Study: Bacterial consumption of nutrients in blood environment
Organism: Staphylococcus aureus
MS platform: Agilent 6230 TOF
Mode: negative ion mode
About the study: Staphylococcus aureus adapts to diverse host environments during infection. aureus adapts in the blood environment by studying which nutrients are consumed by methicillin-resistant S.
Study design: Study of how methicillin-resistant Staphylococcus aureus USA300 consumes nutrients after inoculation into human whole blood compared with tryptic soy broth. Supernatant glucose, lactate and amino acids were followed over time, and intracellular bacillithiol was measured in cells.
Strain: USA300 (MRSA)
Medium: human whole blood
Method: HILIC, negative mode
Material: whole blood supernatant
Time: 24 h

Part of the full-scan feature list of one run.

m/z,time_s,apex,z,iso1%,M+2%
506.161,66,1.1e4,-,-,-
107.047,66,1.0e4,-,-,-
265.053,67,3.3e4,-,-,-
138.970,67,2.5e4,-,-,-
130.993,67,1.5e4,-,-,-
139.014,68,3.3e4,-,-,-
583.023,68,2.1e4,-,-,-
646.257,68,1.9e4,-,-,-
57.034,68,1.1e4,-,-,-
246.056,69,2.7e4,-,-,-
144.031,69,2.6e4,-,-,-
172.094,69,1.9e4,-,-,-
224.049,69,1.6e4,-,-,-
959.980,69,1.6e4,-,-,-
110.898,69,1.6e4,-,-,-
250.975,69,1.5e4,-,-,-
243.754,70,2.8e4,-,-,-
196.809,70,2.7e4,-,-,-
197.034,70,2.4e4,-,-,-
108.901,70,1.9e4,-,-,-
98.966,70,1.8e4,-,-,-
249.865,70,1.7e4,-,-,-
84.975,70,1.7e4,-,-,-
170.945,70,1.5e4,-,-,-
251.863,70,1.3e4,-,-,-
339.071,70,1.2e4,-,-,-
63.992,71,2.5e4,-,-,-
107.992,71,2.2e4,-,-,-
230.012,71,2.1e4,-,-,-
152.017,71,2.0e4,-,-,-
231.036,71,1.9e4,-,-,-
350.089,71,1.9e4,-,-,-
62.987,71,1.8e4,-,-,-
358.089,71,1.7e4,-,-,-
257.817,71,1.7e4,-,-,-
351.083,71,1.5e4,-,-,-
259.813,71,1.1e4,-,-,-
225.888,71,9.7e3,-,-,-
207.818,71,8.5e3,-,-,-
169.833,71,7.1e3,-,-,-
401.076,72,2.0e4,-,-,-
239.066,72,1.7e4,-,-,-
408.129,72,1.4e4,-,-,-
255.821,72,1.0e4,-,-,-
72.992,72,1.0e4,-,-,-
381.117,72,9.8e3,-,-,-
157.861,72,9.6e3,-,-,-
267.104,73,3.2e4,-,-,-
130.048,73,2.7e4,-,-,-
374.121,73,2.0e4,-,-,-
247.045,73,2.0e4,-,-,-
234.042,73,1.9e4,-,-,-
365.058,73,1.6e4,-,-,-
432.125,73,1.3e4,-,-,-
332.078,73,1.1e4,-,-,-
459.211,73,9.4e3,-,-,-
293.171,73,6.4e3,-,-,-
130.956,74,3.0e4,-,-,-
499.204,74,2.9e4,-,-,-
248.061,74,2.3e4,-,-,-
199.968,74,2.3e4,-,-,-
353.077,74,2.2e4,-,-,-
341.069,74,1.8e4,-,-,-
320.070,74,1.8e4,-,-,-
237.082,74,1.7e4,-,-,-
168.977,74,1.7e4,-,-,-
338.110,74,1.7e4,-,-,-
474.282,74,1.5e4,-,-,-
380.114,74,1.3e4,-,-,-
115.919,74,1.3e4,-,-,-
352.101,74,1.2e4,-,-,-
540.110,74,7.8e3,-,-,-
362.063,75,2.9e4,-,-,-
281.999,75,2.8e4,-,-,-
284.002,75,2.6e4,-,-,-
327.080,75,2.6e4,-,-,-
355.090,75,2.3e4,-,-,-
396.146,75,2.3e4,-,-,-
530.272,75,2.2e4,-,-,-
275.080,75,2.1e4,-,-,-
171.017,75,1.9e4,-,-,-
500.225,75,1.7e4,-,-,-
198.961,75,1.6e4,-,-,-
200.960,75,1.5e4,-,-,-
255.968,75,1.5e4,-,-,-
273.052,75,1.5e4,-,-,-
514.246,75,1.5e4,-,-,-
267.986,75,1.4e4,-,-,-
516.245,75,1.4e4,-,-,-
262.058,75,1.3e4,-,-,-
270.960,75,1.3e4,-,-,-
517.228,75,1.1e4,-,-,-
349.057,75,1.1e4,-,-,-
310.079,75,1.0e4,-,-,-
274.964,75,9.7e3,-,-,-
733.287,75,8.9e3,-,-,-
1001.919,76,3.3e4,-,-,-
999.921,76,2.9e4,-,-,-
356.149,76,2.9e4,-,-,-
146.043,76,2.6e4,-,-,-
